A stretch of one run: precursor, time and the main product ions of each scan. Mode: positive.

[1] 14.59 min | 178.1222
#1 119.0477 / 210
#2 135.9291 / 72
#3 153.9381 / 38
#4 162.1000 / 94
#5 178.1240 / 1000

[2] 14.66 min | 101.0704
#1 83.0866 / 51
#2 101.0698 / 1000

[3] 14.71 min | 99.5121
#1 74.9364 / 160
#2 78.9971 / 184
#3 87.0038 / 109
#4 88.0041 / 348
#5 92.9455 / 55
#6 96.0098 / 250
#7 97.0088 / 1000
#8 97.0922 / 90
#9 98.0061 / 258

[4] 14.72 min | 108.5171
#1 77.0015 / 230
#2 77.9990 / 191
#3 80.9397 / 257
#4 86.9767 / 237
#5 87.0038 / 1000
#6 95.0094 / 178
#7 96.0074 / 809
#8 98.0141 / 631
#9 99.0106 / 250
#10 107.0155 / 237

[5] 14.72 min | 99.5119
#1 77.9983 / 91
#2 78.9992 / 104
#3 87.0016 / 587
#4 88.0038 / 453
#5 89.0027 / 143
#6 90.9445 / 44
#7 92.0518 / 38
#8 96.0102 / 784
#9 96.9745 / 68
#10 97.0105 / 1000
#11 98.0032 / 91

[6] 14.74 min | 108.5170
#1 75.0057 / 58
#2 81.9353 / 127
#3 85.0007 / 104
#4 86.0058 / 308
#5 87.0039 / 1000
#6 88.0068 / 154
#7 89.9026 / 85
#8 94.0121 / 65
#9 96.0096 / 627
#10 97.0092 / 127
#11 98.0114 / 312
#12 98.9448 / 96
#13 99.1054 / 62
#14 100.0126 / 88
#15 102.0586 / 69
#16 106.0168 / 104

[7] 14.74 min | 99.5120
#1 74.9366 / 59
#2 77.9971 / 130
#3 79.0017 / 57
#4 79.9953 / 53
#5 87.0027 / 573
#6 88.0038 / 390
#7 89.9433 / 28
#8 90.9447 / 78
#9 92.9468 / 36
#10 96.0075 / 235
#11 97.0089 / 1000
#12 98.0081 / 199

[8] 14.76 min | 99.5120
#1 77.9997 / 92
#2 78.9968 / 72
#3 79.9972 / 96
#4 87.0032 / 732
#5 88.0005 / 259
#6 88.0256 / 79
#7 89.0045 / 40
#8 90.9481 / 65
#9 92.9438 / 35
#10 96.0092 / 604
#11 97.0089 / 1000
#12 97.0298 / 95
#13 98.0074 / 104

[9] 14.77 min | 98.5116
#1 76.9986 / 92
#2 77.9979 / 121
#3 79.0016 / 133
#4 87.0037 / 1000
#5 88.0063 / 342
#6 90.9490 / 258
#7 91.0161 / 171
#8 93.0020 / 125
#9 95.0094 / 162
#10 96.0093 / 737
#11 97.0071 / 404

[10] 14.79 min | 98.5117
#1 77.9997 / 176
#2 78.9978 / 23
#3 82.0141 / 40
#4 86.9799 / 44
#5 87.0031 / 1000
#6 88.0065 / 158
#7 95.0118 / 139
#8 96.0097 / 976
#9 97.0108 / 197

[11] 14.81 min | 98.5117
#1 77.9986 / 54
#2 82.9968 / 49
#3 86.0074 / 147
#4 87.0036 / 1000
#5 88.0038 / 126
#6 88.9530 / 49
#7 89.0023 / 39
#8 90.9498 / 74
#9 95.0112 / 47
#10 96.0088 / 995
#11 97.0089 / 170

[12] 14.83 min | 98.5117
#1 77.9992 / 174
#2 83.9949 / 35
#3 86.0061 / 146
#4 87.0036 / 1000
#5 87.0826 / 33
#6 88.0041 / 161
#7 88.9506 / 23
#8 90.9488 / 35
#9 95.0114 / 64
#10 96.0086 / 973
#11 96.0392 / 56
#12 97.0082 / 132

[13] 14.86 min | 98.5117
#1 77.9990 / 46
#2 84.0257 / 22
#3 86.0080 / 38
#4 86.9201 / 14
#5 87.0041 / 1000
#6 88.0015 / 23
#7 88.9503 / 20
#8 90.9472 / 14
#9 95.0116 / 39
#10 95.0639 / 16
#11 96.0093 / 978
#12 97.0108 / 67

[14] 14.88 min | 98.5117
#1 77.9991 / 49
#2 86.0065 / 47
#3 86.9368 / 20
#4 87.0036 / 755
#5 87.0706 / 20
#6 88.0043 / 21
#7 88.9504 / 30
#8 90.0083 / 27
#9 90.9474 / 80
#10 94.0604 / 20
#11 95.0126 / 47
#12 95.9774 / 19
#13 96.0093 / 1000
#14 96.1018 / 22
#15 96.1172 / 22
#16 97.0095 / 61

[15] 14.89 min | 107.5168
#1 93.0101 / 298
#2 95.0102 / 1000
#3 98.0157 / 714
#4 98.0786 / 310

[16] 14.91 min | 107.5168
#1 86.0074 / 861
#2 87.0057 / 470
#3 89.0116 / 238
#4 95.0109 / 1000
#5 101.8538 / 185

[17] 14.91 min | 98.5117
#1 77.9982 / 52
#2 86.0060 / 39
#3 87.0037 / 1000
#4 87.0408 / 16
#5 88.9309 / 15
#6 88.9519 / 12
#7 89.0518 / 18
#8 90.9472 / 53
#9 95.0119 / 74
#10 96.0091 / 786
#11 97.0112 / 39

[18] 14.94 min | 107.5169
#1 86.0071 / 1000
#2 87.0053 / 686
#3 88.9307 / 225
#4 90.9478 / 225
#5 94.0130 / 303
#6 95.0121 / 787
#7 104.0167 / 551

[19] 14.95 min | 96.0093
#1 76.9998 / 47
#2 77.9997 / 34
#3 81.9984 / 27
#4 83.0388 / 30
#5 85.0090 / 26
#6 85.9478 / 25
#7 86.0061 / 110
#8 87.0043 / 1000
#9 87.8932 / 31
#10 88.0041 / 25
#11 88.9508 / 25
#12 90.9322 / 26
#13 90.9459 / 77
#14 91.1252 / 38
#15 96.0097 / 698

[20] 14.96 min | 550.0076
#1 74.9349 / 23
#2 95.0093 / 49
#3 113.9633 / 23
#4 115.9593 / 206
#5 133.9693 / 193
#6 151.9821 / 62
#7 166.9392 / 41
#8 184.9530 / 23
#9 234.9318 / 19
#10 247.9833 / 19
#11 257.0553 / 23
#12 282.8813 / 22
#13 321.9326 / 38
#14 330.9631 / 27
#15 342.9222 / 20
#16 437.2812 / 19
#17 453.9609 / 24
#18 496.2480 / 19
#19 500.7207 / 19
#20 507.8734 / 25
#21 508.9346 / 19
#22 517.9834 / 34
#23 518.4806 / 32
#24 525.9977 / 83
#25 526.4931 / 26
#26 526.9922 / 927
#27 527.4948 / 234
#28 527.9899 / 22
#29 530.0023 / 27
#30 537.4985 / 40
#31 538.4995 / 1000
#32 539.0035 / 253
#33 539.5034 / 110
#34 540.5033 / 84
#35 543.9586 / 24
#36 545.9481 / 37

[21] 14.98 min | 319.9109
#1 84.9581 / 203
#2 150.9671 / 174
#3 162.8794 / 335
#4 179.8811 / 174
#5 180.8869 / 421
#6 181.8894 / 207
#7 190.8798 / 178
#8 195.8739 / 256
#9 198.8966 / 240
#10 200.9032 / 178
#11 208.8855 / 372
#12 214.8840 / 186
#13 215.9053 / 169
#14 216.8628 / 198
#15 226.8899 / 293
#16 231.8748 / 198
#17 236.8352 / 331
#18 244.8572 / 203
#19 245.9044 / 186
#20 249.8871 / 331
#21 253.8764 / 277
#22 254.8441 / 517
#23 255.8972 / 347
#24 259.8939 / 169
#25 260.8756 / 182
#26 267.8949 / 1000
#27 268.9018 / 240
#28 272.8527 / 682
#29 274.8506 / 174
#30 277.8794 / 157
#31 278.8877 / 264
#32 290.9160 / 269
#33 294.9000 / 182
#34 295.8925 / 636
#35 296.8972 / 785
#36 319.9096 / 165

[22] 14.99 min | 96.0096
#1 77.0018 / 35
#2 77.9996 / 122
#3 80.9489 / 13
#4 81.9377 / 35
#5 85.0060 / 16
#6 86.0064 / 355
#7 87.0041 / 1000
#8 88.0037 / 16
#9 88.9528 / 42
#10 89.9691 / 20
#11 90.9466 / 121
#12 96.0095 / 627

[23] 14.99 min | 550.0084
#1 113.9657 / 25
#2 115.9583 / 102
#3 119.9569 / 20
#4 133.9709 / 117
#5 166.9435 / 20
#6 184.9466 / 34
#7 186.0337 / 19
#8 202.9646 / 25
#9 266.9088 / 18
#10 321.9298 / 37
#11 358.8631 / 21
#12 361.8442 / 20
#13 425.9316 / 18
#14 433.9352 / 20
#15 454.9236 / 33
#16 503.8081 / 18
#17 508.9901 / 19
#18 517.9850 / 32
#19 525.9901 / 72
#20 526.4932 / 31
#21 526.9913 / 1000
#22 527.4197 / 18
#23 527.4911 / 149
#24 527.9919 / 41
#25 529.5052 / 31
#26 537.5062 / 63
#27 537.9875 / 19
#28 538.4275 / 19
#29 538.5019 / 962
#30 539.0065 / 149
#31 539.4965 / 63
#32 540.0205 / 24
#33 540.4973 / 34
#34 545.9616 / 20
#35 546.9698 / 22
#36 550.0081 / 29

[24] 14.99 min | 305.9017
#1 152.0144 / 105
#2 161.8676 / 165
#3 173.8691 / 120
#4 180.8842 / 161
#5 190.8713 / 281
#6 198.8996 / 146
#7 201.8607 / 135
#8 208.8796 / 288
#9 215.9015 / 408
#10 216.8761 / 157
#11 220.8932 / 124
#12 224.9022 / 146
#13 226.8944 / 730
#14 227.9055 / 109
#15 238.9488 / 135
#16 245.0111 / 139
#17 253.8765 / 210
#18 254.9012 / 131
#19 258.8812 / 142
#20 262.9171 / 187
#21 263.9057 / 124
#22 264.8734 / 442
#23 276.8922 / 150
#24 278.1925 / 120
#25 280.8883 / 288
#26 280.9236 / 315
#27 281.0291 / 150
#28 281.8745 / 221
#29 282.8823 / 1000
#30 283.8830 / 247
#31 292.8848 / 120
#32 293.3637 / 109
#33 294.8714 / 116
#34 298.9022 / 109
#35 303.9464 / 146
#36 305.9002 / 187

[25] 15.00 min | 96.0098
#1 77.0044 / 20
#2 77.9999 / 42
#3 79.9408 / 27
#4 86.0064 / 478
#5 86.8723 / 12
#6 87.0039 / 1000
#7 87.0699 / 18
#8 88.9509 / 23
#9 89.9376 / 15
#10 90.0694 / 18
#11 90.9475 / 15
#12 92.0168 / 25
#13 96.0100 / 542

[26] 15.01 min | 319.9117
#1 132.9581 / 263
#2 162.8773 / 205
#3 163.8838 / 148
#4 178.8732 / 104
#5 179.8827 / 96
#6 180.8860 / 515
#7 195.8763 / 189
#8 196.8820 / 85
#9 198.8954 / 121
#10 204.9013 / 93
#11 208.8833 / 156
#12 214.8892 / 93
#13 233.8854 / 96
#14 240.9108 / 137
#15 249.8907 / 175
#16 254.8425 / 129
#17 256.8456 / 90
#18 260.8794 / 170
#19 261.8800 / 110
#20 267.8976 / 1000
#21 272.8510 / 260
#22 276.8908 / 110
#23 277.8814 / 315
#24 277.9362 / 88
#25 278.8784 / 126
#26 285.8970 / 99
#27 290.9135 / 291
#28 291.9124 / 107
#29 294.8993 / 181
#30 294.9421 / 96
#31 295.8635 / 173
#32 295.8920 / 482
#33 296.8948 / 633
#34 297.9016 / 134
#35 298.8943 / 123
#36 309.9462 / 104

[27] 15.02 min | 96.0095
#1 75.9472 / 14
#2 77.9993 / 108
#3 81.9391 / 30
#4 82.9991 / 19
#5 85.0084 / 14
#6 86.0072 / 246
#7 86.9433 / 19
#8 87.0050 / 1000
#9 88.0084 / 38
#10 88.9552 / 61
#11 89.9557 / 20
#12 90.9486 / 209
#13 94.0650 / 16
#14 96.0108 / 579

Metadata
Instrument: maXis
This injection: run type: blank
Title: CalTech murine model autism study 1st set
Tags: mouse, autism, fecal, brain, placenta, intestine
